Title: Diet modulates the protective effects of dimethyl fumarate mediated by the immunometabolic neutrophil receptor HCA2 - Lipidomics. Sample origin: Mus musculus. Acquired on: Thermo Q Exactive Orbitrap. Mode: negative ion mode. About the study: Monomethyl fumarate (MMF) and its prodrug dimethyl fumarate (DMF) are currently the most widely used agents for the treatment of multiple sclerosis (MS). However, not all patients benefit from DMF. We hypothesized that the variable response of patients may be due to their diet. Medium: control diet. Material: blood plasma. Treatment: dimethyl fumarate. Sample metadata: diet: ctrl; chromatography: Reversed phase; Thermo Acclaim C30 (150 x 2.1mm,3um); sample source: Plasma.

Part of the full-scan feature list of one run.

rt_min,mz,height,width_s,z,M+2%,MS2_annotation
8.94,740.547,3.6e7,14,1,-,
8.94,1634.135,1.2e7,14,1,50,
8.94,2415.684,2.6e6,10,1,-,
8.94,739.541,2.1e6,14,-,-,
9.00,852.576,1.2e8,14,1,15,PC 38:5; C46H82NO8P [M+HCOO]-
9.00,792.556,9.9e6,14,1,-,
9.00,788.524,5.2e6,14,1,-,PE 40:7; C45H76NO8P [M-H]-
9.00,698.558,3.3e6,11,1,-,
9.00,1660.151,3.0e6,11,1,57,
9.00,920.564,2.7e6,14,1,-,
9.00,866.590,1.3e6,14,-,-,
9.00,2365.676,9.1e5,14,1,-,
9.00,847.534,8.3e5,24,-,-,PI 35:2; C44H81O13P [M-H]-
9.06,1584.120,1.3e7,14,1,-,
9.06,1612.141,5.7e6,14,-,-,
9.06,2341.673,3.3e6,10,1,-,
9.06,2367.685,3.0e6,14,1,-,
9.06,849.612,8.7e5,14,-,-,
9.11,802.561,7.6e8,17,1,13,
9.11,1560.121,1.1e8,13,1,48,
9.11,742.540,1.1e8,17,1,-,
9.11,2317.673,2.0e7,10,1,-,
9.11,870.548,8.2e6,24,1,13,
9.11,816.576,6.9e6,17,1,-,PC 34:2; C42H80NO8P [M+CH3COO]-
9.11,1628.107,5.1e6,21,1,46,
9.11,846.586,2.8e6,17,1,18,
9.11,2385.660,1.9e6,13,1,84,
9.11,743.488,1.6e6,17,-,-,C40H73O10P [M-H]-
9.11,1574.137,1.2e6,10,-,-,
9.11,257.637,1.2e6,10,-,-,
9.11,257.748,8.9e5,10,-,-,
9.17,830.534,7.8e6,13,1,-,
9.17,804.521,6.4e6,24,1,-,
9.17,722.514,2.3e6,10,-,-,
9.17,749.582,1.9e6,17,1,-,
9.17,798.530,1.9e6,24,1,-,
9.17,792.529,1.3e6,13,1,53,
9.17,948.493,8.5e5,17,-,-,
9.23,738.509,5.0e7,14,1,-,PE 36:4; C41H74NO8P [M-H]-
9.23,1586.135,1.7e7,18,1,52,
9.23,909.550,7.5e6,10,1,-,
9.23,2343.685,5.0e6,21,1,95,
9.23,834.565,1.2e6,18,1,-,
9.23,741.518,1.0e6,21,-,-,
9.23,822.529,8.0e5,18,1,-,
9.29,828.576,1.3e8,17,1,14,
9.29,768.556,1.4e7,17,1,12,C43H80NO8P [M-H]-
9.29,878.592,3.3e6,26,1,-,C49H85NO10P-
9.29,2370.707,2.3e6,14,1,39,
9.29,1496.068,1.7e6,11,-,-,
9.29,2411.670,9.3e5,18,1,109,
9.35,896.564,4.3e6,17,1,16,
9.35,1613.154,3.9e6,17,1,19,
9.35,1654.124,2.4e6,21,1,54,
9.35,1522.085,1.3e6,17,1,48,
9.35,1680.140,1.1e6,17,1,52,
9.35,876.577,9.5e5,17,-,-,
9.41,764.524,1.5e7,17,1,-,PE 38:5; C43H76NO8P [M-H]-
9.41,864.576,5.1e6,17,1,-,
9.41,938.536,1.1e6,20,1,-,
9.41,964.551,1.1e6,17,1,-,
9.41,832.511,9.8e5,14,1,-,C44H76NNaO10P-
9.41,1722.111,8.2e5,17,1,54,
9.46,780.520,6.7e6,15,1,13,
9.46,834.530,5.5e6,15,1,31,C46H78NO10P [M-H]-
9.46,761.582,1.2e6,13,1,-,
9.51,1555.164,2.1e6,12,1,46,
9.51,841.580,1.9e6,16,-,-,
9.51,933.579,1.2e6,12,1,-,
9.51,1623.147,1.1e6,12,1,39,
9.56,714.509,1.0e7,16,1,12,PE 34:2; C39H74NO8P [M-H]-
9.56,1550.209,4.0e6,9,1,41,
9.56,806.535,3.3e6,16,1,12,
9.56,866.593,1.8e6,20,-,-,
9.56,794.570,9.0e5,30,-,-,
9.60,797.605,1.2e8,16,1,13,
9.60,737.584,1.7e7,16,1,10,
9.60,852.577,1.6e7,17,1,-,PC 38:5; C46H82NO8P [M+HCOO]-
9.60,1638.154,1.2e7,13,1,52,
9.60,796.599,7.9e6,16,-,-,
9.60,836.582,5.1e6,20,1,16,
9.60,1581.180,2.4e6,20,1,41,
9.60,1706.143,2.1e6,17,1,47,
9.60,2524.698,1.8e6,10,1,99,
9.60,1643.109,1.6e6,17,1,63,
9.60,811.620,1.1e6,16,1,-,
9.60,2390.751,1.1e6,13,1,94,
9.60,1637.152,1.1e6,17,-,-,
9.60,2421.724,1.0e6,17,1,-,
9.60,736.577,9.9e5,13,-,-,
9.60,760.515,9.8e5,17,1,-,PS 34:1; C40H76NO10P [M-H]-
9.60,2546.676,8.5e5,14,1,-,
9.67,885.551,4.5e8,17,1,16,
9.67,1772.105,1.9e7,14,1,54,
9.67,953.538,9.4e6,20,1,20,
9.67,1669.127,6.8e6,14,1,58,
9.67,1794.086,3.2e6,14,1,54,
9.67,862.598,2.8e6,17,1,-,C49H85NO9P-
9.67,790.564,2.2e6,17,1,68,
9.67,1693.128,1.5e6,17,1,109,
